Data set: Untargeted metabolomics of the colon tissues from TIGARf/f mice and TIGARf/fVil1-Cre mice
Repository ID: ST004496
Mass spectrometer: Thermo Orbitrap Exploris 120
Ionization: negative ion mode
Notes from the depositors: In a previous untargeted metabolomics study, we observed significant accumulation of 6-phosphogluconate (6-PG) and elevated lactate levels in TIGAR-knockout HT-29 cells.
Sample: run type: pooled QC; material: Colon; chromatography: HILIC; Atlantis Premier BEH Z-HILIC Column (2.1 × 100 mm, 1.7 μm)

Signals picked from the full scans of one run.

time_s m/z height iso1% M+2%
2 134.0472 3.1e5 - -
2 116.9286 3.6e5 - -
3 433.8463 2.3e4 - -
3 134.0472 3.0e5 - -
3 119.9470 1.8e5 - -
3 184.0101 3.0e4 - -
4 179.0561 2.7e5 - -
4 280.9786 2.5e4 - -
4 116.9286 3.8e5 - -
4 135.0313 8.7e4 - -
5 83.0251 3.5e5 - -
5 126.9051 3.5e5 - -
5 179.0561 2.5e5 - -
6 73.0295 2.8e5 - -
6 116.9286 3.7e5 - -
6 119.9470 1.8e5 - -
7 116.0717 1.3e5 - -
7 126.9051 3.2e5 - -
7 83.0251 3.6e5 - -
7 130.0874 1.5e5 - -
7 212.0751 1.5e5 13 -
7 97.0407 2.3e4 - -
8 126.9051 3.3e5 - -
8 184.0101 2.7e4 - -
8 73.0295 2.9e5 - -
8 101.0608 2.3e5 - -
8 94.9806 7.7e4 - -
8 141.0198 2.8e4 - -
8 83.0251 3.4e5 - -
9 135.0313 9.1e4 - -
9 374.8650 2.6e4 - -
9 111.0200 1.2e5 - -
10 116.0717 1.5e5 - -
10 101.0608 2.0e5 - -
10 134.0472 3.0e5 - -
11 116.9286 3.7e5 - -
11 143.9915 3.7e5 - -
11 130.0874 1.5e5 10 -
11 265.9870 2.4e4 - -
11 134.0472 3.0e5 - -
11 173.9561 2.3e4 - -
11 184.0101 2.5e4 - -
12 179.0561 2.2e5 - -
12 119.9470 2.0e5 - -
12 114.0561 1.9e5 - -
12 84.0284 2.5e4 - -
12 101.0608 2.2e5 - -
13 83.0251 3.6e5 - -
13 183.0047 1.3e5 - -
13 126.9051 3.5e5 - -
13 135.0313 7.9e4 - -
13 113.0357 2.5e4 - -
14 215.8377 5.0e4 - -
14 179.0561 2.6e5 - -
14 119.9470 2.0e5 - -
16 119.9470 1.8e5 - -
16 98.9491 1.5e5 - -
16 146.9713 3.2e4 - -
16 323.9716 2.4e4 - -
17 134.0472 3.4e5 - -
17 126.9052 3.3e5 - -
17 135.0312 8.6e4 - -
17 294.1792 2.3e4 - -
18 73.0295 2.6e5 - -
19 126.9052 3.3e5 - -
19 184.0102 2.9e4 - -
19 411.9232 2.4e4 - -
19 126.9050 3.5e5 - -
19 101.0608 2.0e5 - -
20 83.0251 3.8e5 - -
20 239.0597 2.3e5 - -
20 165.0409 2.2e5 - -
20 120.0316 1.7e5 - -
20 74.9908 2.6e4 - -
21 128.0354 5.0e5 - -
21 143.9915 3.4e5 5 -
21 91.0221 2.3e5 - -
21 224.0279 1.7e5 - -
21 149.0096 1.2e5 - -
21 297.0472 1.2e5 - -
21 313.0785 6.6e4 - -
21 240.0592 3.5e4 - -
21 241.0564 2.9e4 - -
21 166.0404 3.1e4 - -
21 179.0561 2.4e5 - -
21 114.0561 1.8e5 - -
21 111.0200 1.1e5 - -
21 238.0370 5.9e4 - -
21 373.0447 3.0e4 - -
21 92.0216 2.4e4 - -
21 154.0635 2.4e4 - -
21 119.9470 1.9e5 - -
21 219.1754 3.8e4 - -
21 518.8241 2.3e4 - -
22 143.9915 3.6e5 - -
22 73.0295 2.8e5 - -
22 139.9846 1.0e5 - -
22 208.0265 7.0e4 - -
22 180.0316 5.7e4 - -
22 299.0265 2.6e4 - -
22 126.9051 3.5e5 - -
22 374.2444 2.7e4 - -
22 311.2957 2.6e4 - -
22 242.9854 2.3e4 - -
22 134.0472 3.2e5 - -
22 124.0074 1.1e5 - -
23 116.9286 3.8e5 - -
23 365.2667 6.6e4 - -
23 307.2644 2.8e4 - -
23 331.2643 7.8e4 36 -
23 363.2511 3.7e4 - -
23 309.2800 3.3e4 - -
23 303.2330 3.3e5 25 3
23 305.2486 1.6e5 - -
24 101.0608 2.1e5 - -
24 327.2330 1.1e5 27 -
24 186.1136 2.4e4 - -
24 337.2361 1.3e5 - -
24 329.2487 4.9e4 - -
24 203.0297 2.5e4 - -
24 306.0264 2.5e4 - -
24 183.0047 1.0e5 - -
24 184.0102 4.5e4 - -
24 306.2520 3.1e4 - -
24 255.2242 2.7e4 - -
24 130.0874 1.5e5 - -
24 154.9474 1.4e5 - -
24 165.0408 1.2e5 - -
24 134.8947 9.1e4 - -
24 840.5753 4.2e4 47 -
24 340.2099 3.2e4 - -
24 157.9707 2.3e4 - -
25 116.9286 3.9e5 - -
25 280.2363 1.1e5 - -
25 299.0264 3.5e4 - -
25 307.1915 3.0e4 - -
25 816.5763 3.0e4 74 -
25 277.2174 2.8e4 - -
25 73.0295 2.7e5 - -
25 179.0561 2.4e5 - -
25 297.2436 4.5e4 - -
25 338.2395 2.9e4 - -
25 208.0265 2.5e4 - -
25 255.2420 2.4e4 - -
25 183.0047 1.1e5 - -
26 239.1290 2.3e4 - -
26 74.0247 3.0e5 - -
26 111.0200 1.1e5 - -
27 74.0248 3.1e5 - -
27 179.0561 2.4e5 - -
27 130.0874 1.6e5 - -
27 520.8623 2.4e4 - -
27 517.8879 2.3e4 - -
27 128.0353 4.6e5 - -
27 73.0295 2.7e5 - -
27 119.9470 2.2e5 - -
27 135.0313 7.7e4 - -
27 184.0101 3.4e4 - -
28 116.0717 1.3e5 - -
28 116.9286 3.5e5 - -
28 134.0472 3.5e5 - -
28 73.0295 2.5e5 - -
28 261.2224 2.6e4 - -
29 83.0251 3.7e5 - -
29 162.9399 1.2e5 - -
29 124.0016 2.6e4 - -
29 143.9915 3.7e5 - -
29 179.0561 2.2e5 - -
29 85.9996 1.7e5 - -
29 314.9279 2.5e4 - -
30 134.0472 3.1e5 - -
30 120.0316 1.6e5 - -
30 128.0353 4.5e5 - -
30 183.0047 9.8e4 - -
30 321.0439 5.9e4 - -
30 455.3164 3.3e4 - -
31 98.9491 1.3e5 - -
31 225.0077 3.0e4 - -
31 179.0561 2.5e5 - -
31 114.0561 1.7e5 - -
31 245.8948 2.7e4 - -
31 101.0608 1.9e5 - -
31 123.9021 1.2e5 - -
31 428.9773 2.3e4 - -
32 73.0295 2.5e5 8 -
32 74.0248 2.6e5 - -
32 91.0293 2.3e4 - -
33 98.9491 1.5e5 - -
33 128.0353 4.7e5 - -
33 74.0247 2.9e5 - -
33 162.9399 1.1e5 - -
33 135.0313 8.1e4 - -
33 143.9914 3.5e5 - -
34 183.0047 9.9e4 - -
34 582.3778 5.9e4 38 -
34 133.0269 2.8e4 - -
34 102.0642 2.7e4 - -
34 134.0472 2.8e5 - -
34 555.3497 4.2e4 - -
35 135.0313 6.7e4 - -
36 73.0295 2.6e5 - -
36 135.0313 7.0e4 - -
36 179.0561 2.5e5 - -
36 130.0874 1.5e5 - -
37 73.0295 2.7e5 - -
37 119.9470 2.0e5 - -
37 134.0472 3.0e5 - -
37 554.3464 1.2e5 - -
37 116.9286 3.7e5 - -
37 126.9050 3.6e5 - -
38 209.1547 1.5e5 - -
38 129.9758 2.3e4 - -
39 111.0200 1.3e5 - -
39 123.9021 1.2e5 - -
39 188.9863 1.2e5 - -
39 480.3093 2.8e4 - -
39 126.9051 3.1e5 - -
39 414.8977 2.4e4 - -
39 180.9235 2.6e4 - -
40 116.0717 1.3e5 - -
40 123.9021 1.3e5 - -
40 134.0472 2.8e5 - -
40 183.0047 1.1e5 - -
40 98.9491 1.5e5 - -
41 179.0561 2.4e5 - -
41 144.1030 2.3e4 - -
41 184.0100 3.3e4 - -
41 126.9051 3.4e5 - -
42 119.9470 1.8e5 - -
42 134.0472 3.1e5 - -
42 73.0295 2.6e5 - -
42 391.2849 2.1e5 28 -
42 83.0251 3.7e5 - -
42 116.9286 3.4e5 - -
42 128.0354 4.6e5 - -
42 101.0608 2.2e5 10 -
43 126.9051 3.6e5 - -
43 73.0295 2.8e5 - -
43 120.0316 1.7e5 - -
43 116.0717 1.5e5 - -
43 184.0102 3.9e4 - -
43 276.1718 2.5e4 - -
45 179.0561 2.4e5 - -
45 119.9470 1.8e5 - -
45 236.9712 2.4e4 - -
45 98.9491 1.5e5 - -
45 111.0200 1.2e5 - -
45 603.8019 2.4e4 - -
45 135.0312 8.8e4 - -
46 116.9286 3.3e5 - -
46 119.9470 2.0e5 - -
46 110.0248 2.5e4 - -
47 116.9286 3.2e5 - -
47 143.9915 3.7e5 - -
47 83.0251 3.7e5 - -
47 179.0561 2.3e5 - -
47 162.9399 1.3e5 - -
48 73.0295 2.3e5 - -
48 184.0101 3.8e4 - -
49 120.0316 1.7e5 - -
49 126.9051 3.7e5 - -
49 98.9491 1.4e5 - -
49 101.0608 2.1e5 - -
49 194.9817 2.8e4 - -
50 128.0353 4.5e5 - -
50 114.0561 2.0e5 - -
50 130.0874 1.7e5 - -
50 184.0101 4.0e4 - -
50 198.9043 2.5e4 - -
50 73.0295 2.3e5 - -
51 126.9050 3.3e5 - -
51 74.0247 3.0e5 - -
51 179.0561 2.1e5 - -
51 119.9470 1.8e5 - -
51 83.0251 3.7e5 - -
51 134.0472 2.9e5 - -
52 116.9286 3.5e5 - -
52 143.9915 3.8e5 - -
52 111.0200 2.5e5 8 -
52 179.0561 2.2e5 - -
52 154.0633 2.4e4 - -
52 184.0101 3.6e4 - -
52 129.9758 2.8e4 - -
53 134.0472 3.0e5 - -
53 128.0354 4.5e5 - -
53 599.8910 2.3e4 - -
53 126.9051 3.0e5 - -
53 146.9084 2.4e4 - -
54 184.0100 3.1e4 - -
54 126.9051 3.5e5 - -
55 179.0561 2.2e5 - -
55 101.0608 2.0e5 - -
55 73.0295 2.6e5 - -
55 100.9461 5.4e4 - -
56 123.9021 1.3e5 - -
56 183.0047 1.1e5 - -
57 134.0472 2.8e5 - -
57 73.0295 2.4e5 - -
57 130.0874 1.6e5 - -
57 427.0184 2.7e4 - -
57 239.1290 2.3e4 - -
57 83.0251 3.9e5 4 -
57 135.0313 8.2e4 - -
57 121.0156 2.7e4 - -
57 166.0509 2.4e4 - -
57 146.9697 3.3e4 - -
58 184.0101 3.9e4 - -
58 73.0295 2.3e5 - -
58 98.9491 1.3e5 - -
58 116.0717 1.2e5 - -
58 428.9773 2.7e4 - -
58 83.0251 3.3e5 - -
58 120.0316 1.8e5 - -
58 123.9021 1.3e5 - -
58 172.9579 1.0e5 - -
58 154.0634 2.6e4 - -
59 143.9915 3.9e5 - -
59 126.9051 3.4e5 - -
59 74.0249 2.4e5 - -
59 149.0608 5.7e4 - -
59 179.0561 2.3e5 - -
59 184.0101 3.9e4 - -
60 183.0047 1.1e5 - -
60 128.0353 4.6e5 - -
60 134.0472 2.9e5 - -
60 119.9470 1.9e5 - -
61 143.9914 3.6e5 - -
61 179.0561 2.3e5 - -
61 126.9051 3.4e5 - -
61 116.9286 3.4e5 - -
62 134.0472 2.9e5 - -
62 551.0322 2.2e4 - -
62 143.9915 3.9e5 - -
62 114.0561 1.8e5 - -
63 241.9685 2.3e4 - -
63 120.0316 1.7e5 - -
63 83.0251 3.4e5 - -
63 116.9286 3.3e5 - -
63 179.0561 2.3e5 - -
64 73.0295 2.6e5 8 -
64 162.9399 1.3e5 - -
64 143.9915 3.7e5 - -
64 119.9470 2.0e5 - -
64 124.0074 9.1e4 - -
64 135.0313 9.0e4 - -
65 98.9491 1.3e5 - -
65 126.9050 3.0e5 - -
65 116.9286 3.1e5 - -
65 83.0251 3.5e5 - -
66 114.0561 1.6e5 - -
66 111.0200 1.3e5 - -
66 134.0472 3.0e5 - -
66 179.0561 2.2e5 - -
66 212.0751 1.3e5 - -
66 183.0047 1.1e5 - -
67 128.0353 4.2e5 - -
67 172.9579 1.3e5 - -
67 183.0662 2.6e4 - -
68 98.9490 1.2e5 - -
68 120.0316 1.7e5 - -
68 128.0353 4.5e5 - -
68 134.0472 2.7e5 - -
68 119.9470 1.9e5 - -
69 85.0043 4.7e5 2 -
69 184.0101 3.5e4 - -
69 154.0633 2.5e4 - -
69 93.0094 2.3e4 - -
69 117.0202 2.3e4 - -
69 135.0312 6.3e4 - -
69 134.0472 3.0e5 - -
69 126.9052 2.7e5 - -
69 270.1347 2.4e4 - -
70 83.0251 3.7e5 - -
70 121.9441 6.8e4 - -
70 212.0751 1.3e5 - -
71 135.0313 7.2e4 - -
71 184.0102 4.8e4 - -
71 126.9050 3.3e5 - -
71 143.9915 3.9e5 - -
71 85.9996 1.3e5 - -
72 134.0472 3.0e5 - -
72 128.0353 4.4e5 - -
72 83.0251 3.6e5 - -
72 116.0717 1.3e5 - -
73 197.0204 2.3e4 - -
73 119.9470 1.8e5 - -
73 98.9491 1.3e5 - -
73 83.0251 3.5e5 - -
73 183.0047 1.0e5 - -
73 117.0205 2.4e4 - -
74 217.8359 2.7e4 - -
74 126.9051 3.2e5 - -
74 209.1547 1.3e5 - -
74 179.0561 2.4e5 - -
74 283.9532 2.5e4 - -
75 587.8276 2.3e4 - -
75 128.0354 4.5e5 - -
75 134.0473 2.9e5 - -
76 83.0251 3.5e5 - -
76 126.9051 2.9e5 - -
